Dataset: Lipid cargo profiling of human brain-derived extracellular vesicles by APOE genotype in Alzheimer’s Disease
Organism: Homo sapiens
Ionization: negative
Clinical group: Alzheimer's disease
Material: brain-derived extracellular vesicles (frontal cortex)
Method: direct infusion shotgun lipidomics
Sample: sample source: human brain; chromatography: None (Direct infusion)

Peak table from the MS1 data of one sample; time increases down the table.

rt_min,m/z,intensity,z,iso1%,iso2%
0.51,794.509,8.0e4,-,-,-
0.51,922.658,7.3e4,-,-,-
0.51,855.505,7.1e4,-,-,-
0.51,653.474,5.5e4,-,-,-
0.52,584.300,8.5e4,-,-,-
0.54,943.806,7.2e4,-,-,-
0.54,892.932,6.1e4,-,-,-
0.55,658.527,7.7e4,-,-,-
0.55,814.598,7.4e4,-,-,-
0.55,699.480,6.7e4,-,-,-
0.55,926.935,6.6e4,-,-,-
0.55,632.493,6.5e4,-,-,-
0.55,722.380,6.4e4,-,-,-
0.56,601.324,7.8e4,-,-,-
0.57,869.557,6.0e4,-,-,-
0.58,603.533,7.1e4,-,-,-
0.58,862.598,7.7e4,-,-,-
0.62,736.529,8.4e4,-,-,-
0.62,862.525,8.4e4,-,-,-
0.62,698.514,8.4e4,-,-,-
0.62,798.566,8.3e4,-,-,-
0.62,698.624,7.0e4,-,-,-
0.62,845.631,6.3e4,-,-,-
0.63,855.505,8.6e4,-,-,-
0.63,656.512,7.0e4,-,-,-
0.64,823.568,8.5e4,-,-,-
0.64,886.511,8.5e4,-,-,-
0.64,761.554,8.2e4,-,-,-
0.64,663.514,8.0e4,-,-,-
0.64,875.613,7.9e4,-,-,-
0.64,801.506,7.9e4,-,-,-
0.64,804.569,7.1e4,-,-,-
0.64,742.941,7.0e4,-,-,-
0.64,754.517,6.7e4,-,-,-
0.64,779.521,6.7e4,-,-,-
0.64,649.903,6.0e4,-,-,-
0.64,723.498,8.5e4,-,-,-
0.64,872.539,8.3e4,-,-,-
0.64,585.514,7.6e4,-,-,-
0.64,940.831,7.6e4,-,-,-
0.64,640.348,5.4e4,-,-,-
0.65,880.610,8.5e4,-,-,-
0.65,903.608,6.9e4,-,-,-
0.67,558.334,8.0e4,-,-,-
0.68,870.557,8.2e4,-,-,-
0.70,918.670,8.4e4,-,-,-
0.70,814.598,8.4e4,-,-,-
0.71,586.279,5.7e4,-,-,-
0.71,658.528,7.0e4,-,-,-
0.71,584.300,6.8e4,-,-,-
0.71,575.445,6.4e4,-,-,-
0.72,556.305,8.6e4,-,-,-
0.72,722.379,7.8e4,-,-,-
0.72,740.521,5.6e4,-,-,-
0.74,948.519,6.9e4,-,-,-
0.74,709.442,6.6e4,-,-,-
0.75,603.533,8.1e4,-,-,-
0.75,656.512,7.9e4,-,-,-
0.75,864.613,7.5e4,-,-,-
0.75,940.832,7.5e4,-,-,-
0.75,710.974,6.9e4,-,-,-
0.75,731.488,6.9e4,-,-,-
0.75,836.946,6.4e4,-,-,-
0.75,640.348,6.3e4,-,-,-
0.76,701.997,7.4e4,-,-,-
0.78,770.507,7.5e4,-,-,-
0.78,647.467,6.2e4,-,-,-
0.78,586.279,5.6e4,-,-,-
0.80,901.547,6.8e4,-,-,-
0.80,699.981,6.1e4,-,-,-
0.81,754.517,8.3e4,-,-,-
0.81,669.580,8.0e4,-,-,-
0.84,660.555,6.8e4,-,-,-
0.85,556.318,7.7e4,-,-,-
0.85,740.519,6.9e4,-,-,-
0.85,834.498,6.5e4,-,-,-
0.85,642.560,7.6e4,-,-,-
0.85,775.937,7.3e4,-,-,-
0.85,736.529,7.0e4,-,-,-
0.85,960.937,6.7e4,-,-,-
0.85,876.653,6.2e4,-,-,-
0.86,725.533,8.3e4,-,-,-
0.86,869.557,7.9e4,-,-,-
0.86,915.589,7.8e4,-,-,-
0.86,759.520,7.5e4,-,-,-
0.86,644.559,6.3e4,-,-,-
0.88,699.480,8.1e4,-,-,-
0.88,903.608,5.7e4,-,-,-
0.89,872.570,7.7e4,-,-,-
0.89,715.004,7.0e4,-,-,-
0.89,799.534,5.8e4,-,-,-
0.90,860.944,8.5e4,-,-,-
0.90,847.664,8.4e4,-,-,-
0.90,799.489,6.3e4,-,-,-
0.91,682.509,6.9e4,-,-,-
0.91,875.679,6.7e4,-,-,-
0.91,814.598,6.2e4,-,-,-
0.92,828.533,8.6e4,-,-,-
0.92,872.640,8.4e4,-,-,-
0.92,862.525,7.3e4,-,-,-
0.92,807.576,5.2e4,-,-,-
0.96,780.592,7.7e4,-,-,-
0.96,710.974,7.1e4,-,-,-
0.97,558.333,8.3e4,-,-,-
0.97,701.495,6.6e4,-,-,-
0.98,649.401,7.5e4,-,-,-
0.99,591.404,8.7e4,-,-,-
0.99,585.435,8.5e4,-,-,-
0.99,833.648,8.5e4,-,-,-
0.99,875.679,8.0e4,-,-,-
0.99,720.861,8.0e4,-,-,-
0.99,559.954,7.9e4,-,-,-
0.99,556.305,7.8e4,-,-,-
0.99,796.602,7.3e4,-,-,-
0.99,754.517,6.9e4,-,-,-
0.99,698.605,7.8e4,-,-,-
0.99,870.623,7.6e4,-,-,-
1.01,659.948,8.6e4,-,-,-
1.02,799.489,7.7e4,-,-,-
1.03,780.569,8.5e4,-,-,-
1.03,755.544,8.3e4,-,-,-
1.05,862.597,5.8e4,-,-,-
1.06,851.640,8.7e4,-,-,-
1.06,886.511,8.2e4,-,-,-
1.06,718.534,8.1e4,-,-,-
1.06,769.519,7.1e4,-,-,-
1.07,842.530,8.5e4,-,-,-
1.07,847.627,6.9e4,-,-,-
1.11,772.515,8.6e4,-,-,-
1.11,698.514,7.6e4,-,-,-
1.11,804.994,6.7e4,-,-,-
1.12,855.505,8.2e4,-,-,-
1.13,754.518,8.5e4,-,-,-
1.13,960.938,7.2e4,-,-,-
1.13,903.608,6.1e4,-,-,-
1.14,789.529,8.8e4,-,-,-
1.14,737.512,8.4e4,-,-,-
1.14,846.623,8.2e4,-,-,-
1.18,658.527,8.3e4,-,-,-
1.18,647.467,7.5e4,-,-,-
1.19,640.347,6.2e4,-,-,-
1.23,769.518,7.4e4,-,-,-
1.23,715.568,6.2e4,-,-,-
1.25,585.435,7.8e4,-,-,-
1.25,584.300,7.7e4,-,-,-
1.25,556.305,7.5e4,-,-,-
1.25,722.380,7.4e4,-,-,-
1.25,698.605,6.5e4,-,-,-
1.25,699.981,5.8e4,-,-,-
1.26,804.569,7.7e4,-,-,-
1.26,603.533,7.4e4,-,-,-
1.26,804.956,7.4e4,-,-,-
1.27,960.938,7.6e4,-,-,-
1.27,586.280,7.1e4,-,-,-
1.28,821.858,7.9e4,-,-,-
1.33,862.597,8.5e4,-,-,-
1.33,880.610,8.1e4,-,-,-
1.33,631.508,7.8e4,-,-,-
1.33,833.649,6.9e4,-,-,-
1.34,875.679,8.3e4,-,-,-
1.35,948.518,8.4e4,-,-,-
1.35,886.511,8.1e4,-,-,-
1.35,658.528,8.0e4,-,-,-
1.35,757.523,7.8e4,-,-,-
1.35,737.511,7.4e4,-,-,-
1.39,660.555,8.4e4,-,-,-
1.39,584.300,8.0e4,-,-,-
1.39,872.539,7.9e4,-,-,-
1.39,866.661,7.7e4,-,-,-
1.39,736.528,7.7e4,-,-,-
1.39,794.509,7.6e4,-,-,-
1.39,821.858,7.4e4,-,-,-
1.40,720.861,8.1e4,-,-,-
1.40,630.562,7.6e4,-,-,-
1.41,754.517,8.4e4,-,-,-
1.41,818.630,8.1e4,-,-,-
1.42,804.556,7.6e4,-,-,-
1.45,876.653,8.3e4,-,-,-
1.45,968.945,7.3e4,-,-,-
1.46,647.466,8.3e4,-,-,-
1.46,628.481,7.1e4,-,-,-
1.47,832.645,8.4e4,-,-,-
1.47,709.442,8.4e4,-,-,-
1.47,735.522,8.0e4,-,-,-
1.48,847.628,7.5e4,-,-,-
1.51,715.571,7.1e4,-,-,-
1.51,660.554,6.5e4,-,-,-
1.52,856.539,8.5e4,-,-,-
1.53,757.523,8.7e4,-,-,-
1.53,968.946,7.9e4,-,-,-
1.53,855.505,7.9e4,-,-,-
1.53,915.590,8.7e4,-,-,-
1.53,585.435,8.3e4,-,-,-
1.53,934.945,7.3e4,-,-,-
1.53,799.567,6.3e4,-,-,-
1.54,804.570,7.2e4,-,-,-
1.54,656.512,6.8e4,-,-,-
1.56,640.348,6.2e4,-,-,-
1.59,558.334,7.8e4,-,-,-
1.60,875.613,8.4e4,-,-,-
1.60,584.300,7.1e4,-,-,-
1.60,830.593,6.8e4,-,-,-
1.60,862.526,6.7e4,-,-,-
1.60,672.589,6.1e4,-,-,-
1.60,755.543,6.7e4,-,-,-
1.60,644.559,6.5e4,-,-,-
1.62,556.318,8.0e4,-,-,-
1.63,880.611,8.1e4,-,-,-
1.64,832.646,8.3e4,-,-,-
1.64,871.572,7.3e4,-,-,-
1.64,656.512,7.1e4,-,-,-
1.64,774.486,6.4e4,-,-,-
1.65,574.498,8.3e4,-,-,-
1.65,862.597,8.2e4,-,-,-
1.65,819.493,7.7e4,-,-,-
1.65,954.844,7.6e4,-,-,-
1.66,935.670,8.2e4,-,-,-
1.67,647.467,8.7e4,-,-,-
1.67,753.505,7.8e4,-,-,-
1.67,578.276,7.6e4,-,-,-
1.67,682.509,7.4e4,-,-,-
1.67,692.944,6.9e4,-,-,-
1.67,801.506,6.1e4,-,-,-
1.68,660.555,7.6e4,-,-,-
1.69,799.533,7.2e4,-,-,-
1.69,755.543,6.7e4,-,-,-
1.71,574.489,5.1e4,-,-,-
1.72,710.974,8.1e4,-,-,-
1.72,722.379,7.3e4,-,-,-
1.73,791.559,6.8e4,-,-,-
1.74,872.640,7.5e4,-,-,-
1.76,843.538,8.4e4,-,-,-
1.76,876.653,8.1e4,-,-,-
1.76,901.546,8.1e4,-,-,-
1.76,675.943,7.4e4,-,-,-
1.78,872.569,8.7e4,-,-,-
1.78,626.952,8.5e4,-,-,-
1.78,759.495,7.6e4,-,-,-
1.78,847.627,7.0e4,-,-,-
1.80,875.679,8.3e4,-,-,-
1.80,915.589,7.1e4,-,-,-
1.81,701.997,7.6e4,-,-,-
1.81,974.791,6.8e4,-,-,-
1.81,866.661,6.0e4,-,-,-
1.81,591.404,7.0e4,-,-,-
1.81,799.534,5.7e4,-,-,-
1.84,671.596,7.1e4,-,-,-
1.84,890.668,6.5e4,-,-,-
1.85,698.605,8.7e4,-,-,-
1.86,759.942,6.5e4,-,-,-
1.87,825.934,6.9e4,-,-,-
1.88,715.005,7.9e4,-,-,-
1.88,788.584,7.7e4,-,-,-
1.88,824.505,7.1e4,-,-,-
1.88,564.331,6.4e4,-,-,-
1.89,872.539,7.7e4,-,-,-
1.90,675.942,7.9e4,-,-,-
1.90,903.609,7.8e4,-,-,-
1.90,847.664,6.0e4,-,-,-
1.91,935.670,8.3e4,-,-,-
1.91,833.649,8.0e4,-,-,-
1.91,804.569,7.8e4,-,-,-
1.91,915.590,7.6e4,-,-,-
1.91,698.514,7.1e4,-,-,-
1.91,672.589,7.0e4,-,-,-
1.94,656.512,8.7e4,-,-,-
1.94,864.612,8.0e4,-,-,-
1.94,723.498,7.9e4,-,-,-
1.94,736.529,5.9e4,-,-,-
1.95,846.623,8.1e4,-,-,-
1.96,799.533,8.3e4,-,-,-
1.96,922.658,8.0e4,-,-,-
1.96,974.790,7.8e4,-,-,-
1.97,759.942,8.6e4,-,-,-
1.97,748.989,8.4e4,-,-,-
1.97,843.519,8.2e4,-,-,-
1.97,895.555,8.1e4,-,-,-
1.97,880.611,7.1e4,-,-,-
1.97,799.489,6.8e4,-,-,-
1.98,660.555,6.7e4,-,-,-
1.98,828.533,6.6e4,-,-,-
1.99,876.652,7.2e4,-,-,-
2.00,754.518,8.5e4,-,-,-
2.02,773.554,8.5e4,-,-,-
2.02,878.668,8.4e4,-,-,-
2.02,585.435,7.7e4,-,-,-
2.03,843.553,7.5e4,-,-,-
2.03,935.671,7.5e4,-,-,-
2.03,698.514,6.6e4,-,-,-
2.04,701.495,8.7e4,-,-,-
2.04,808.933,8.1e4,-,-,-
2.04,723.498,7.5e4,-,-,-
2.04,954.844,7.0e4,-,-,-
2.07,560.592,7.1e4,-,-,-
2.08,726.947,8.2e4,-,-,-
2.08,737.511,7.8e4,-,-,-
2.08,776.944,7.3e4,-,-,-
2.08,658.527,7.6e4,-,-,-
2.08,591.404,7.6e4,-,-,-
2.08,814.598,7.5e4,-,-,-
2.08,647.467,6.8e4,-,-,-
2.10,744.484,6.8e4,-,-,-
2.10,584.519,6.3e4,-,-,-
2.11,942.929,8.3e4,-,-,-
2.11,725.533,8.2e4,-,-,-
2.11,875.613,7.6e4,-,-,-
2.12,735.982,7.8e4,-,-,-
2.12,855.505,7.1e4,-,-,-
2.14,823.630,7.8e4,-,-,-
2.15,698.605,8.6e4,-,-,-
2.15,866.662,8.6e4,-,-,-
2.15,769.518,8.4e4,-,-,-
2.15,943.806,8.3e4,-,-,-
2.15,799.566,8.2e4,-,-,-
2.15,890.668,8.0e4,-,-,-
2.15,871.572,7.5e4,-,-,-
2.15,845.631,8.1e4,-,-,-
2.15,578.276,8.1e4,-,-,-
2.15,768.958,7.1e4,-,-,-
2.17,748.989,8.1e4,-,-,-
2.17,824.503,7.8e4,-,-,-
2.17,661.548,7.1e4,-,-,-
2.17,761.494,7.0e4,-,-,-
2.18,660.555,8.2e4,-,-,-
2.18,585.435,7.8e4,-,-,-
2.18,584.300,7.2e4,-,-,-
2.19,885.597,8.5e4,-,-,-
2.19,828.533,7.4e4,-,-,-
2.19,819.616,7.3e4,-,-,-
2.19,623.530,6.9e4,-,-,-
2.20,626.952,8.6e4,-,-,-
2.21,556.318,7.7e4,-,-,-
2.22,856.539,8.6e4,-,-,-
2.23,833.649,7.1e4,-,-,-
2.24,869.557,6.9e4,-,-,-
2.25,674.269,6.9e4,-,-,-
2.25,984.828,6.8e4,-,-,-
2.26,772.514,6.3e4,-,-,-
2.27,901.629,7.9e4,-,-,-
2.28,752.012,5.2e4,-,-,-
2.29,585.435,8.4e4,-,-,-
2.30,780.589,7.4e4,-,-,-
2.30,799.489,7.1e4,-,-,-
2.31,904.950,8.0e4,-,-,-
2.31,943.804,7.5e4,-,-,-
2.31,676.950,7.2e4,-,-,-
2.31,814.598,6.7e4,-,-,-
2.31,936.844,6.3e4,-,-,-
2.32,942.929,8.7e4,-,-,-
2.32,556.318,7.7e4,-,-,-
2.32,872.539,7.1e4,-,-,-
2.32,562.589,6.5e4,-,-,-
2.32,630.552,6.0e4,-,-,-
2.33,954.845,8.6e4,-,-,-
2.33,843.553,8.5e4,-,-,-
2.33,556.305,7.8e4,-,-,-
2.33,580.964,6.7e4,-,-,-
2.33,584.300,6.5e4,-,-,-
2.34,832.645,6.6e4,-,-,-
2.35,804.570,7.3e4,-,-,-
2.35,856.539,5.7e4,-,-,-
2.36,828.576,7.8e4,-,-,-
2.37,566.443,7.4e4,-,-,-
2.37,833.650,7.2e4,-,-,-
2.38,647.467,8.6e4,-,-,-
2.38,780.592,6.4e4,-,-,-
2.38,710.974,6.3e4,-,-,-
2.39,671.596,8.1e4,-,-,-
2.39,789.529,7.9e4,-,-,-
2.40,560.455,6.9e4,-,-,-
2.40,682.509,6.7e4,-,-,-
2.41,584.300,7.9e4,-,-,-
2.41,901.546,7.3e4,-,-,-
2.41,669.580,7.1e4,-,-,-
2.41,656.512,7.0e4,-,-,-
2.41,855.505,6.5e4,-,-,-
2.41,819.617,6.0e4,-,-,-
2.42,722.380,8.5e4,-,-,-
2.44,723.498,8.2e4,-,-,-
2.44,974.790,7.5e4,-,-,-
2.44,866.521,7.1e4,-,-,-
2.45,759.495,7.4e4,-,-,-
2.45,872.569,6.9e4,-,-,-
2.45,799.490,6.9e4,-,-,-
2.47,864.612,7.5e4,-,-,-
2.47,874.583,7.0e4,-,-,-
2.47,824.504,6.8e4,-,-,-
2.47,794.509,6.6e4,-,-,-
2.48,630.552,8.0e4,-,-,-
2.48,872.640,7.7e4,-,-,-
2.49,586.280,7.8e4,-,-,-
2.49,585.435,7.1e4,-,-,-
2.49,698.605,6.8e4,-,-,-
2.49,558.334,8.5e4,-,-,-
2.49,677.493,8.5e4,-,-,-
2.49,880.610,8.5e4,-,-,-
2.49,640.348,7.3e4,-,-,-
2.49,601.324,6.8e4,-,-,-
2.49,902.938,6.1e4,-,-,-
2.50,715.004,7.9e4,2,76,-
